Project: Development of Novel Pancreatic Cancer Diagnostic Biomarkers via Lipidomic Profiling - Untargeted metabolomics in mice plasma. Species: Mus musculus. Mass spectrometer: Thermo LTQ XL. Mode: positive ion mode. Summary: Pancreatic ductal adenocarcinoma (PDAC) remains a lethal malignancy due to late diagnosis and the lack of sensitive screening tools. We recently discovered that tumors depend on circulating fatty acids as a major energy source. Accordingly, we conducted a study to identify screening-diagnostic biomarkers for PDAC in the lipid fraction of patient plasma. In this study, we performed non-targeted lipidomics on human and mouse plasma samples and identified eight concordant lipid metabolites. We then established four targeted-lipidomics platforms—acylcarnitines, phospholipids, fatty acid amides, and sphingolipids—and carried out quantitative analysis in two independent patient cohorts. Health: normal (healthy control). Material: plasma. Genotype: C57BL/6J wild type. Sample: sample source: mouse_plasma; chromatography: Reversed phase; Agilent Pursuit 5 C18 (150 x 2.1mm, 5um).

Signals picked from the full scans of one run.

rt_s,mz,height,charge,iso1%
28,115.240,3.1e5,-,-
28,195.035,2.9e5,-,-
49,260.192,2.5e5,-,-
50,115.256,3.4e5,-,-
61,205.084,3.9e5,-,-
62,195.035,4.7e5,-,-
70,204.055,1.4e6,-,-
71,83.046,1.8e6,-,-
72,225.033,1.2e6,-,-
72,203.051,2.2e7,-,-
72,219.025,2.6e6,-,-
72,271.027,1.4e6,-,-
73,140.067,5.3e6,-,-
73,216.922,1.1e6,-,-
74,156.041,8.6e5,-,-
75,301.140,4.0e6,-,-
75,118.086,2.9e6,-,-
75,158.963,2.6e6,-,-
75,226.950,2.4e6,-,-
75,217.103,2.3e6,-,-
75,281.171,1.8e6,-,-
75,90.976,1.5e6,-,-
75,115.036,1.3e6,-,-
75,104.106,1.2e6,-,-
77,135.002,3.4e6,-,-
77,270.977,1.5e6,-,-
78,157.083,1.7e6,-,-
78,231.119,8.7e5,-,-
79,216.922,1.1e6,-,-
79,132.101,7.7e6,-,-
80,166.085,1.9e6,-,-
80,245.135,1.1e6,-,-
80,333.187,1.0e6,-,-
80,289.161,9.9e5,-,-
82,273.066,1.6e6,-,-
82,347.202,9.8e5,-,-
83,179.063,9.6e5,-,-
84,251.083,8.8e5,-,-
87,455.300,1.1e6,-,-
89,275.081,2.0e6,-,-
91,253.099,3.4e6,-,-
91,207.158,2.4e6,-,-
91,229.140,1.9e6,-,-
91,340.110,1.0e6,-,-
93,359.202,1.3e6,-,-
93,391.228,1.1e6,-,-
95,289.097,4.2e6,-,-
95,323.081,1.6e6,-,-
96,301.099,3.5e6,-,-
96,267.115,8.7e6,1,14
96,421.315,9.7e5,-,-
98,168.047,1.1e7,1,8
100,405.244,2.1e6,-,-
100,373.218,1.6e6,-,-
103,398.240,9.7e6,1,22
105,376.258,6.9e7,1,23
105,751.509,2.0e6,1,49
105,61.064,6.4e6,-,-
109,393.284,2.2e7,1,23
109,449.347,8.4e5,-,-
110,79.075,2.0e6,-,-
110,121.122,1.7e7,1,7
112,419.259,2.2e6,-,-
112,373.218,1.1e6,-,-
112,387.233,1.1e6,-,-
112,421.315,9.3e5,-,-
124,433.275,2.1e6,-,-
124,387.233,1.2e6,-,-
124,401.249,6.0e5,-,-
126,419.259,6.5e5,-,-
129,135.101,1.1e6,-,-
131,145.016,1.3e6,-,-
132,392.253,2.0e6,-,-
133,414.234,1.0e6,-,-
137,260.236,1.5e6,-,-
137,239.160,7.5e5,-,-
139,103.111,9.2e6,1,7
140,205.074,1.1e6,-,-
140,401.249,9.7e5,-,-
140,433.275,6.2e5,-,-
140,199.168,5.1e5,-,-
142,447.290,1.8e6,-,-
158,415.264,4.6e5,-,-
159,461.306,1.0e6,-,-
161,274.273,9.8e5,-,-
168,157.083,6.7e5,-,-
172,288.288,6.3e6,1,19
176,259.189,8.6e6,-,-
176,281.171,5.7e6,1,15
176,185.116,6.9e5,-,-
178,260.231,1.6e6,-,-
179,301.140,7.9e6,1,16
179,149.023,4.7e6,-,-
179,205.084,1.6e6,-,-
180,279.158,5.9e6,1,18
187,393.309,3.7e7,1,26
187,415.291,4.5e6,1,23
190,290.283,5.5e6,1,21
193,352.305,3.7e6,-,-
193,349.233,1.8e6,-,-
193,344.278,1.5e6,-,-
199,309.202,4.4e7,1,18
199,199.168,3.5e7,1,13
199,287.220,2.1e7,1,18
199,304.247,1.9e7,1,16
199,111.116,1.5e7,-,-
199,325.176,3.3e6,-,-
199,69.069,2.2e6,-,-
205,179.063,8.8e5,-,-
207,205.085,9.7e5,-,-
208,302.143,7.5e5,-,-
208,290.282,7.1e5,-,-
208,280.161,6.8e5,-,-
208,135.101,9.3e5,-,-
208,157.083,5.9e5,-,-
212,468.306,9.6e5,-,-
213,590.486,1.1e6,-,-
215,518.321,1.7e6,-,-
219,494.322,3.8e6,1,21
219,516.304,7.5e5,-,-
219,351.321,6.5e5,-,-
219,569.340,7.0e5,-,-
223,228.231,2.1e6,-,-
223,522.344,7.7e5,-,-
225,568.337,3.1e6,1,33
227,544.337,6.1e6,1,27
227,316.320,1.6e6,-,-
228,353.267,6.9e5,-,-
228,200.200,1.3e6,-,-
229,520.337,2.6e7,1,29
229,542.319,2.3e6,1,26
233,79.075,1.6e6,-,-
234,351.249,1.4e6,-,-
234,311.256,2.1e6,-,-
236,255.242,9.3e6,1,16
236,301.139,1.6e6,-,-
236,309.250,1.0e6,-,-
236,281.171,8.6e5,-,-
237,214.252,1.7e6,-,-
237,546.353,1.6e6,-,-
238,522.352,4.2e6,1,26
241,991.668,8.7e5,-,-
242,496.337,4.8e7,1,26
243,355.282,1.2e7,1,23
243,337.272,1.2e7,1,22
243,518.319,4.6e6,1,25
243,263.236,2.2e6,-,-
244,377.264,9.7e6,1,23
246,544.335,1.8e6,-,-
247,522.352,1.4e7,1,29
248,372.309,5.0e6,-,-
250,269.257,3.8e6,-,-
252,230.247,9.1e6,-,-
252,316.319,2.3e6,-,-
252,318.314,2.0e6,-,-
253,256.262,1.8e7,1,18
253,283.262,2.5e6,-,-
255,313.272,5.3e6,-,-
255,301.140,2.2e6,-,-
255,325.309,5.7e6,-,-
255,510.353,2.4e6,-,-
258,365.301,3.7e6,-,-
258,304.260,3.4e6,-,-
258,282.278,2.1e7,1,19
259,228.231,2.5e7,1,15
259,357.298,9.3e6,-,-
260,379.280,2.3e7,1,24
260,339.288,1.6e7,1,21
260,353.265,3.9e6,-,-
264,337.281,2.2e7,1,20
264,283.273,5.6e7,1,18
264,240.267,3.1e6,-,-
265,374.325,2.2e6,-,-
265,518.318,2.2e6,-,-
266,546.351,1.1e7,1,27
267,524.368,2.5e7,1,28
271,298.309,4.0e6,-,-
271,79.075,1.1e6,-,-
271,104.106,1.4e6,-,-
273,242.247,5.0e6,-,-
273,228.195,5.1e6,-,-
273,408.307,1.6e6,-,-
273,244.190,1.1e6,-,-
274,270.278,9.9e6,1,19
276,259.189,1.7e6,-,-
276,301.140,1.6e6,-,-
279,371.100,5.7e6,-,-
279,297.289,4.7e6,-,-
279,351.296,2.3e6,-,-
280,413.264,1.6e7,1,26
280,306.275,5.3e6,-,-
280,149.023,4.1e6,-,-
280,284.293,1.5e7,1,18
281,392.285,7.3e6,-,-
283,391.283,2.7e7,-,-
283,473.315,6.8e6,-,-
283,279.158,3.8e6,-,-
283,310.309,1.3e7,1,20
283,332.292,4.5e6,-,-
284,371.314,1.3e7,1,24
284,393.296,6.2e6,-,-
284,259.189,2.1e6,-,-
285,358.308,5.8e6,-,-
286,312.324,4.8e6,-,-
287,256.262,6.9e7,1,18
287,298.309,2.1e6,-,-
291,377.297,2.9e6,-,-
291,336.325,1.9e6,-,-
292,311.304,6.3e7,1,21
292,365.312,9.4e6,1,20
292,268.299,3.4e6,-,-
292,621.601,1.8e6,-,-
293,381.286,1.7e6,-,-
297,419.306,1.6e6,-,-
298,326.340,8.4e6,1,23
300,280.262,1.1e6,-,-
300,282.278,1.1e6,-,-
301,462.144,1.4e6,-,-
302,445.118,1.3e6,-,-
303,270.278,8.1e6,1,17
304,298.309,2.1e7,1,21
304,320.291,1.6e6,-,-
305,104.106,1.1e6,-,-
305,352.356,9.4e5,-,-
306,244.262,7.9e5,-,-
306,505.343,1.7e6,-,-
307,301.140,1.6e6,-,-
307,312.325,1.8e6,-,-
308,251.095,1.0e6,-,-
311,675.673,2.2e6,-,-
312,338.340,6.4e7,1,24
312,360.322,1.7e7,1,23
312,457.339,7.5e6,1,26
312,179.063,3.4e6,-,-
312,98.984,2.8e6,-,-
312,211.108,1.8e6,-,-
312,435.358,4.4e7,1,27
312,323.233,4.2e6,-,-
314,407.384,6.6e6,1,23
315,340.355,7.0e6,-,-
317,341.359,1.8e6,-,-
317,284.293,8.1e7,1,20
317,366.321,2.2e6,-,-
318,149.023,1.7e6,-,-
318,391.283,2.0e6,-,-
319,279.158,2.0e6,-,-
320,421.323,5.4e6,1,25
320,405.328,3.3e6,-,-
320,259.189,1.8e6,-,-
322,298.309,2.5e6,-,-
322,419.343,1.1e6,-,-
324,340.320,7.2e5,-,-
325,281.171,1.0e6,-,-
334,447.342,2.0e7,1,27
334,425.360,5.8e7,1,30
334,308.293,2.4e6,-,-
334,871.696,1.1e6,-,-
335,127.147,9.8e5,-,-
335,463.317,4.7e6,-,-
336,313.236,2.2e6,-,-
336,341.267,1.3e6,-,-
336,281.210,4.6e6,-,-
336,155.070,1.2e6,-,-
338,312.325,1.0e6,-,-
340,396.418,8.4e5,-,-
341,340.356,1.5e6,-,-
342,242.283,5.5e6,1,17
342,326.340,9.4e5,-,-
343,366.371,1.7e6,-,-
345,682.631,9.1e5,-,-
347,281.177,1.2e6,-,-
347,104.106,1.1e6,-,-
349,322.309,7.4e5,-,-
352,209.051,6.4e5,-,-
352,301.140,2.4e6,-,-
352,281.171,1.3e6,-,-
352,413.264,6.7e5,-,-
353,442.352,5.1e6,1,26
353,312.325,1.8e6,-,-
355,701.556,8.2e5,-,-
359,258.278,4.1e7,1,18
359,259.189,1.3e6,-,-
359,149.022,1.2e6,-,-
359,536.428,5.9e5,-,-
360,284.293,5.0e5,-,-
361,260.284,6.4e5,-,-
362,392.372,5.3e5,-,-
363,135.101,6.1e5,-,-
364,157.083,7.1e5,-,-
366,195.035,4.9e5,-,-
369,368.350,7.4e5,-,-
369,757.554,4.7e5,-,-
371,806.565,4.4e5,-,-
373,424.449,8.8e5,-,-
373,104.106,5.4e5,-,-
379,782.567,2.3e6,1,48
379,104.106,7.4e5,-,-
379,79.075,6.1e5,-,-
380,663.450,6.2e6,1,46
380,756.550,1.3e6,1,46
380,685.432,9.6e5,-,-
380,354.371,5.0e5,-,-
381,920.721,5.3e5,-,-
382,703.571,2.9e6,1,40
384,807.569,1.1e6,1,30
386,806.565,2.2e6,-,-
387,284.293,3.2e5,-,-
389,379.352,6.8e6,1,22
389,122.125,2.5e5,-,-
389,301.139,2.5e5,-,-
389,259.203,4.2e5,-,-
389,279.157,2.6e5,-,-
390,149.022,2.2e5,-,-
391,256.262,2.3e5,-,-
392,782.566,2.1e6,1,48
396,760.572,3.4e5,-,-
403,115.268,2.0e5,-,-
410,272.293,3.3e5,-,-
411,185.092,3.2e5,-,-
412,143.045,2.7e5,-,-
412,259.189,3.9e5,-,-
414,179.063,2.8e5,-,-
416,452.480,1.0e6,-,-
418,784.581,1.7e6,1,52
418,782.567,5.0e5,-,-
419,758.566,4.8e6,1,42
419,780.548,4.8e5,-,-
419,369.349,1.1e7,1,28
420,104.106,5.7e5,-,-
421,371.356,4.3e5,-,-
421,391.282,5.2e5,-,-
422,279.158,6.5e5,-,-
423,259.203,6.9e5,-,-
423,301.139,1.1e6,-,-
423,149.022,7.6e5,-,-
423,281.171,6.3e5,-,-
424,772.581,5.7e5,-,-
425,259.281,6.8e5,-,-
425,115.263,4.0e5,-,-
427,834.596,5.9e5,-,-
428,259.201,5.0e5,-,-
428,734.565,4.0e5,-,-
428,284.293,2.3e5,-,-
433,760.582,2.5e6,1,47
436,104.106,2.7e5,-,-
437,115.267,2.8e5,-,-
438,811.600,6.2e5,-,-
440,810.596,1.2e6,-,-
440,383.365,3.5e5,-,-
440,149.022,2.4e5,-,-
442,143.045,2.6e5,-,-
443,115.014,1.8e5,-,-
444,786.596,2.0e6,1,49
452,122.125,2.2e5,-,-
453,115.264,3.0e5,-,-
455,808.578,3.0e5,-,-
458,259.281,5.0e5,-,-
459,421.399,3.8e5,-,-
461,259.203,6.4e5,-,-
461,143.045,3.1e5,-,-
461,185.092,4.4e5,-,-
467,104.106,5.7e5,-,-
467,812.612,3.8e5,-,-
468,480.511,3.4e6,1,32
471,79.075,5.6e5,-,-
472,272.293,1.1e6,-,-
473,259.262,4.9e5,-,-
479,259.189,1.2e6,-,-
479,391.282,5.8e5,-,-
479,135.101,5.6e5,-,-
479,259.281,5.1e5,-,-
480,259.262,6.0e5,-,-
480,195.035,4.6e5,-,-
483,143.045,6.3e5,-,-
483,494.526,5.5e5,-,-
490,788.613,9.4e5,1,46
496,494.527,4.9e5,-,-
496,270.314,6.5e6,1,19
498,104.106,6.4e5,-,-
507,288.315,6.8e5,-,-
508,259.189,1.1e6,-,-
513,143.045,5.4e5,-,-
515,461.354,5.3e5,-,-
515,286.309,3.9e7,1,20
516,259.189,1.2e6,-,-
521,259.200,1.2e6,-,-
521,648.459,6.6e5,-,-
523,647.456,1.4e6,-,-
523,104.106,5.6e5,-,-
527,259.200,1.1e6,-,-
528,508.542,4.8e6,1,33
528,259.211,1.1e6,-,-
533,259.200,1.1e6,-,-
540,391.282,7.8e5,-,-
542,259.212,1.2e6,-,-
543,369.350,8.7e5,-,-
547,464.449,4.7e6,-,-
547,104.106,6.9e5,-,-
548,463.445,1.7e7,-,-
548,465.453,6.3e5,-,-
